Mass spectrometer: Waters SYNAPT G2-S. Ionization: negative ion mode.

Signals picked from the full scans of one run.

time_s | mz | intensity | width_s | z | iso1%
112 | 288.107 | 2.4e3 | 9 | - | -
112 | 327.071 | 2.3e3 | 7 | - | -
112 | 244.082 | 2.3e3 | 5 | - | -
112 | 417.101 | 2.3e3 | 6 | - | -
112 | 231.086 | 1.9e3 | 5 | - | -
112 | 283.129 | 1.3e3 | 10 | - | -
112 | 344.096 | 1.3e3 | 6 | - | -
112 | 189.076 | 1.2e3 | 8 | - | -
112 | 272.022 | 1.1e3 | 9 | - | -
112 | 291.107 | 1.1e3 | 9 | - | -
112 | 431.151 | 8.8e2 | 5 | - | -
112 | 147.012 | 8.2e2 | 12 | - | -
112 | 611.156 | 6.5e2 | 15 | - | -
112 | 205.107 | 6.5e2 | 7 | - | -
113 | 335.042 | 3.2e3 | 7 | - | -
113 | 264.090 | 2.5e3 | 6 | - | -
113 | 291.017 | 2.5e3 | 8 | - | -
113 | 209.048 | 1.9e3 | 6 | - | -
113 | 262.985 | 1.7e3 | 7 | - | -
113 | 240.050 | 1.3e3 | 5 | - | -
113 | 366.122 | 1.1e3 | 3 | - | -
113 | 519.095 | 1.0e3 | 7 | - | -
113 | 313.139 | 8.8e2 | 8 | - | -
114 | 292.085 | 2.4e3 | 6 | - | -
114 | 332.044 | 2.1e3 | 7 | - | -
114 | 108.022 | 1.5e3 | 3 | - | -
114 | 225.076 | 1.2e3 | 9 | - | -
114 | 124.007 | 1.2e3 | 34 | - | -
114 | 260.022 | 1.1e3 | 16 | - | -
114 | 307.048 | 7.3e2 | 14 | - | -
115 | 303.017 | 2.3e3 | 4 | - | -
115 | 216.087 | 2.2e3 | 4 | - | -
115 | 411.078 | 2.1e3 | 5 | - | -
115 | 608.168 | 2.0e3 | 5 | - | -
115 | 433.133 | 1.5e3 | 4 | - | -
115 | 256.028 | 1.3e3 | 4 | - | -
115 | 347.133 | 1.2e3 | 9 | - | -
115 | 516.986 | 8.1e2 | 4 | - | -
115 | 210.076 | 6.3e2 | 9 | - | -
115 | 183.114 | 6.0e2 | 10 | - | -
116 | 267.096 | 2.4e3 | 6 | - | -
116 | 217.107 | 2.0e3 | 8 | - | -
116 | 368.096 | 1.2e3 | 3 | - | -
116 | 294.100 | 1.0e3 | 5 | - | -
116 | 500.975 | 8.9e2 | 4 | - | -
116 | 263.059 | 7.5e2 | 6 | - | -
116 | 325.055 | 5.6e2 | 7 | - | -
116 | 382.016 | 5.5e2 | 9 | - | -
116 | 141.056 | 4.0e2 | 5 | - | -
117 | 302.134 | 3.0e3 | 7 | - | -
117 | 252.978 | 2.6e3 | 8 | - | -
117 | 202.109 | 1.9e3 | 5 | - | -
117 | 281.080 | 1.8e3 | 5 | - | -
117 | 431.117 | 1.7e3 | 6 | - | -
117 | 427.016 | 1.3e3 | 4 | - | -
117 | 339.111 | 1.3e3 | 6 | - | -
117 | 226.017 | 1.1e3 | 3 | - | -
117 | 639.116 | 1.1e3 | 9 | - | -
117 | 187.061 | 1.0e3 | 9 | - | -
118 | 206.046 | 2.6e3 | 5 | - | -
118 | 123.008 | 1.9e3 | 5 | - | -
118 | 337.149 | 1.4e3 | 11 | - | -
118 | 363.127 | 1.2e3 | 13 | - | -
118 | 447.021 | 1.0e3 | 10 | - | -
118 | 316.150 | 1.0e3 | 4 | - | -
118 | 395.026 | 1.0e3 | 26 | - | -
118 | 403.159 | 9.5e2 | 4 | - | -
118 | 180.067 | 7.4e2 | 7 | - | -
118 | 347.041 | 7.1e2 | 9 | - | -
118 | 318.065 | 7.0e2 | 7 | - | -
118 | 336.112 | 6.9e2 | 19 | - | -
118 | 351.031 | 6.6e2 | 6 | - | -
118 | 268.952 | 6.2e2 | 5 | - | -
118 | 587.068 | 5.5e2 | 9 | - | -
119 | 228.087 | 3.3e3 | 3 | - | -
119 | 145.014 | 3.2e3 | 4 | - | -
119 | 249.007 | 3.2e3 | 4 | - | -
119 | 266.082 | 3.1e3 | 6 | - | -
119 | 162.056 | 2.9e3 | 5 | - | -
119 | 309.009 | 2.9e3 | 8 | - | -
119 | 234.079 | 2.7e3 | 5 | - | -
119 | 303.143 | 1.8e3 | 5 | - | -
119 | 327.070 | 1.7e3 | 4 | - | -
119 | 264.090 | 1.6e3 | 4 | - | -
119 | 119.050 | 1.5e3 | 8 | - | -
119 | 389.143 | 1.4e3 | 5 | - | -
119 | 128.035 | 1.3e3 | 7 | - | -
119 | 310.070 | 1.2e3 | 8 | - | -
119 | 289.002 | 9.7e2 | 17 | - | -
119 | 219.123 | 9.0e2 | 13 | - | -
119 | 348.111 | 8.5e2 | 7 | - | -
119 | 325.139 | 7.6e2 | 8 | - | -
119 | 338.065 | 7.6e2 | 5 | - | -
119 | 302.069 | 7.4e2 | 7 | - | -
119 | 101.024 | 5.6e2 | 7 | - | -
119 | 318.109 | 5.1e2 | 5 | - | -
119 | 607.126 | 4.2e2 | 6 | - | -
120 | 325.075 | 3.0e3 | 5 | - | -
120 | 209.030 | 1.2e3 | 10 | - | -
120 | 299.113 | 7.8e2 | 7 | - | -
120 | 202.052 | 3.7e2 | 8 | - | -
121 | 343.102 | 1.7e3 | 4 | - | -
121 | 215.092 | 1.4e3 | 6 | - | -
121 | 244.975 | 1.3e3 | 10 | - | -
121 | 165.019 | 7.0e2 | 13 | - | -
123 | 227.997 | 3.0e3 | 5 | - | -
123 | 252.087 | 1.6e3 | 6 | - | -
123 | 189.382 | 1.3e3 | 5 | - | -
123 | 321.083 | 1.2e3 | 6 | - | -
123 | 431.152 | 1.0e3 | 9 | - | -
123 | 472.980 | 8.2e2 | 8 | - | -
123 | 220.064 | 7.4e2 | 5 | - | -
123 | 372.128 | 6.5e2 | 8 | - | -
123 | 197.045 | 5.1e2 | 5 | - | -
123 | 305.122 | 4.7e2 | 12 | - | -
124 | 230.012 | 3.2e3 | 8 | - | -
124 | 389.179 | 2.8e3 | 6 | - | -
124 | 148.043 | 2.4e3 | 5 | - | -
124 | 200.986 | 2.3e3 | 6 | - | -
124 | 621.103 | 2.2e3 | 14 | 1 | 32
124 | 313.055 | 2.2e3 | 6 | - | -
124 | 325.093 | 2.0e3 | 5 | - | -
124 | 121.029 | 1.6e3 | 6 | - | -
124 | 299.070 | 1.4e3 | 3 | - | -
124 | 284.025 | 9.6e2 | 5 | - | -
124 | 215.997 | 9.5e2 | 6 | - | -
124 | 267.085 | 9.4e2 | 6 | - | -
124 | 207.066 | 8.6e2 | 4 | - | -
124 | 416.161 | 8.1e2 | 7 | - | -
124 | 339.073 | 7.3e2 | 8 | - | -
124 | 337.113 | 5.5e2 | 7 | - | -
124 | 147.030 | 4.4e2 | 19 | - | -
124 | 450.137 | 2.6e2 | 11 | - | -
125 | 356.095 | 3.1e3 | 7 | - | -
125 | 216.087 | 2.2e3 | 3 | - | -
125 | 172.097 | 1.7e3 | 5 | - | -
125 | 159.032 | 1.4e3 | 4 | - | -
125 | 178.984 | 1.3e3 | 8 | - | -
125 | 623.122 | 1.1e3 | 4 | - | -
125 | 177.056 | 8.6e2 | 3 | - | -
125 | 289.038 | 8.4e2 | 12 | - | -
125 | 375.086 | 6.8e2 | 5 | - | -
125 | 131.036 | 5.2e2 | 18 | - | -
125 | 269.045 | 4.4e2 | 7 | - | -
125 | 161.025 | 4.2e2 | 5 | - | -
125 | 179.071 | 3.9e2 | 6 | - | -
125 | 321.117 | 3.9e2 | 4 | - | -
126 | 387.127 | 2.9e3 | 5 | 1 | 21
126 | 290.069 | 1.7e3 | 5 | - | -
126 | 394.072 | 1.7e3 | 3 | - | -
126 | 199.006 | 7.3e2 | 4 | - | -
126 | 289.055 | 6.1e2 | 6 | - | -
126 | 361.021 | 3.4e2 | 5 | - | -
127 | 134.037 | 3.0e3 | 4 | - | -
127 | 178.027 | 2.9e3 | 3 | - | -
127 | 383.095 | 2.6e3 | 4 | - | -
127 | 190.992 | 2.4e3 | 7 | - | -
127 | 484.980 | 1.8e3 | 4 | - | -
127 | 249.097 | 1.8e3 | 9 | - | -
127 | 149.061 | 1.6e3 | 5 | - | -
127 | 332.079 | 1.6e3 | 3 | - | -
127 | 229.017 | 1.5e3 | 4 | - | -
127 | 411.087 | 1.4e3 | 6 | - | -
127 | 195.066 | 1.3e3 | 11 | - | -
127 | 258.133 | 1.3e3 | 7 | - | -
127 | 133.029 | 1.2e3 | 3 | - | -
127 | 256.975 | 1.2e3 | 7 | - | -
127 | 317.032 | 1.1e3 | 14 | - | -
127 | 429.136 | 1.0e3 | 4 | - | -
127 | 565.150 | 7.7e2 | 4 | - | -
127 | 297.004 | 7.3e2 | 11 | - | -
127 | 290.033 | 6.1e2 | 10 | - | -
127 | 553.059 | 6.0e2 | 8 | - | -
128 | 270.991 | 3.0e3 | 9 | - | -
128 | 137.024 | 2.1e3 | 4 | - | -
128 | 435.125 | 1.5e3 | 5 | - | -
128 | 131.071 | 1.3e3 | 4 | - | -
128 | 189.113 | 1.2e3 | 11 | - | -
128 | 232.028 | 9.4e2 | 6 | - | -
128 | 191.035 | 9.3e2 | 9 | - | -
128 | 373.111 | 6.9e2 | 4 | - | -
128 | 209.045 | 3.7e2 | 13 | - | -
129 | 348.128 | 2.6e3 | 5 | - | -
129 | 369.081 | 1.6e3 | 4 | - | -
129 | 335.133 | 1.6e3 | 5 | - | -
129 | 447.089 | 1.3e3 | 8 | - | -
129 | 351.164 | 9.1e2 | 7 | - | -
129 | 201.113 | 3.7e2 | 13 | - | -
129 | 231.085 | 3.2e2 | 5 | - | -
130 | 368.970 | 2.0e3 | 3 | - | -
130 | 223.063 | 1.9e3 | 7 | - | -
130 | 100.004 | 1.4e3 | 7 | - | -
130 | 215.092 | 1.3e3 | 7 | - | -
130 | 315.016 | 1.1e3 | 7 | - | -
130 | 257.102 | 5.0e2 | 16 | - | -
130 | 335.114 | 4.2e2 | 5 | - | -
130 | 324.071 | 3.9e2 | 9 | - | -
131 | 241.118 | 3.3e3 | 5 | - | -
131 | 357.118 | 3.3e3 | 5 | - | -
131 | 396.128 | 3.0e3 | 4 | - | -
